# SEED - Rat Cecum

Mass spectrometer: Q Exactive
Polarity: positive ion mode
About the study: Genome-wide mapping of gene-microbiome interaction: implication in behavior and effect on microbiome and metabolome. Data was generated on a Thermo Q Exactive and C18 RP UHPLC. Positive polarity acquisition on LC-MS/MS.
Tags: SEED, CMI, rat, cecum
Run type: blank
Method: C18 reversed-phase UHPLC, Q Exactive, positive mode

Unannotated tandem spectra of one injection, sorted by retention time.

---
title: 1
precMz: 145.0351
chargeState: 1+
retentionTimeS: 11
ms2:
  84.9597: 0.17
  97.0077: 0.09
  121.9659: 0.12
  122.0192: 1.00

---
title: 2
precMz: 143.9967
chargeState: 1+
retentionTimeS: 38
ms2:
  60.9869: 0.04
  84.9597: 1.00
  97.0076: 0.17
  102.0130: 0.04
  102.9701: 0.15
  120.0235: 0.49
  120.9808: 0.04
  121.9660: 0.09
  122.0192: 0.67

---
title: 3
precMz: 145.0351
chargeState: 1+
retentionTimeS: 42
ms2:
  84.9597: 0.14
  97.0075: 0.07
  121.9660: 0.12
  122.0191: 1.00

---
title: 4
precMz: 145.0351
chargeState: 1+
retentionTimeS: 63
ms2:
  84.9596: 0.15
  97.0076: 0.07
  121.9661: 0.10
  122.0191: 1.00

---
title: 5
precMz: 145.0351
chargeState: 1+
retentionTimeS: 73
ms2:
  84.9597: 0.13
  97.0075: 0.09
  121.9661: 0.11
  122.0191: 1.00

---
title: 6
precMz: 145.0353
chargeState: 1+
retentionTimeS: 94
ms2:
  84.9598: 0.13
  97.0076: 0.08
  121.9659: 0.13
  122.0192: 1.00

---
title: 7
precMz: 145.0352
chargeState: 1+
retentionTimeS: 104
ms2:
  62.9295: 0.04
  84.9598: 0.14
  97.0076: 0.10
  121.9661: 0.12
  122.0192: 1.00

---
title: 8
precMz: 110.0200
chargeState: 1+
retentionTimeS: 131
ms2:
  77.9989: 0.12
  87.0040: 1.00
  96.0093: 0.10

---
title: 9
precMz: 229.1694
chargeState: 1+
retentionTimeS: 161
ms2:
  76.0095: 0.03
  229.1695: 1.00

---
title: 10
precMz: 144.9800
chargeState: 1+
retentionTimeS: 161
ms2:
  62.9294: 0.21
  103.9554: 0.15
  121.9660: 1.00
  144.9820: 0.04

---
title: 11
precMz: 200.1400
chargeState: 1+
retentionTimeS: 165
ms2:
  53.0396: 0.02
  58.9369: 0.02
  74.0967: 0.23
  100.0752: 0.09
  111.1005: 0.02
  158.1550: 0.02
  200.1432: 1.00

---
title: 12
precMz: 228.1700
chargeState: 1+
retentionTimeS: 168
ms2:
  53.1275: 0.87
  56.2180: 0.91
  104.6356: 0.76
  134.0082: 0.93
  152.2704: 1.00
  167.3029: 0.94
  185.6531: 0.94

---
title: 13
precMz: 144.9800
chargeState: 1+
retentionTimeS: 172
ms2:
  62.9294: 0.19
  103.9554: 0.14
  121.9660: 1.00
  144.9819: 0.04

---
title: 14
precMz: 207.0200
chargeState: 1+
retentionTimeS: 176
ms2:
  115.9640: 1.00
  116.9720: 0.06
  133.9749: 0.28
  148.1122: 0.07
  165.9909: 0.07
  184.0013: 0.06
  192.9753: 0.04

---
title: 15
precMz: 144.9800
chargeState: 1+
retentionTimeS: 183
ms2:
  62.9294: 0.21
  103.9555: 0.13
  121.9660: 1.00

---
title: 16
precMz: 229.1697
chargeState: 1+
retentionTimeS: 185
ms2:
  63.0500: 0.06
  229.1696: 1.00

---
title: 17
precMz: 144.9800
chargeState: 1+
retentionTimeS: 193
ms2:
  62.9294: 0.20
  103.9555: 0.12
  121.9661: 1.00

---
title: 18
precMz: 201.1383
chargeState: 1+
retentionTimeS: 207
ms2:
  117.9593: 0.04
  201.1381: 1.00

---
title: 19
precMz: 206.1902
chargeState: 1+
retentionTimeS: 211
ms2:
  115.9640: 1.00
  116.9720: 0.04
  133.9745: 0.33
  165.9911: 0.13
  184.0015: 0.12
  206.1902: 0.94

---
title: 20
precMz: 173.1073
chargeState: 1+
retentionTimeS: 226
ms2:
  87.0188: 0.04
  153.0589: 0.03
  173.1067: 1.00

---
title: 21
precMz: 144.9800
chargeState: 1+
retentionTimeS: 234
ms2:
  62.9294: 0.20
  103.9555: 0.12
  121.9660: 1.00
  144.9819: 0.04

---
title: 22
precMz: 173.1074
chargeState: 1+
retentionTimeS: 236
ms2:
  58.2253: 0.03
  82.8010: 0.04
  85.4342: 0.03
  87.0188: 0.04
  173.1065: 1.00

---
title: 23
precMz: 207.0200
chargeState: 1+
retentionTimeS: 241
ms2:
  115.9640: 1.00
  133.9745: 0.23
  165.9910: 0.05
  184.0012: 0.13

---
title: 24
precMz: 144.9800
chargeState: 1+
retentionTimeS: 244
ms2:
  62.9294: 0.21
  103.9554: 0.13
  121.9660: 1.00

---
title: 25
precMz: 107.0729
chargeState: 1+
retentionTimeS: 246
ms2:
  59.9586: 0.07
  79.0542: 0.08
  107.0729: 1.00

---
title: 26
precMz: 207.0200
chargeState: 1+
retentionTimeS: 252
ms2:
  115.9639: 1.00
  133.9746: 0.28
  165.9912: 0.04
  184.0010: 0.07

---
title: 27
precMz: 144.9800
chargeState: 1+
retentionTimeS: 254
ms2:
  62.9294: 0.17
  103.9554: 0.15
  121.9660: 1.00
  144.9823: 0.05

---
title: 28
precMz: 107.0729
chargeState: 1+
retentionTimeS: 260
ms2:
  63.7133: 0.09
  93.1618: 0.11
  102.1139: 0.10
  107.0730: 1.00

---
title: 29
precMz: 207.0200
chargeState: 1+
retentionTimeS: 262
ms2:
  115.9640: 1.00
  133.9746: 0.26
  165.9912: 0.04
  184.0014: 0.08

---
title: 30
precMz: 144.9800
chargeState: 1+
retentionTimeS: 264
ms2:
  62.9294: 0.21
  103.9554: 0.14
  121.9660: 1.00
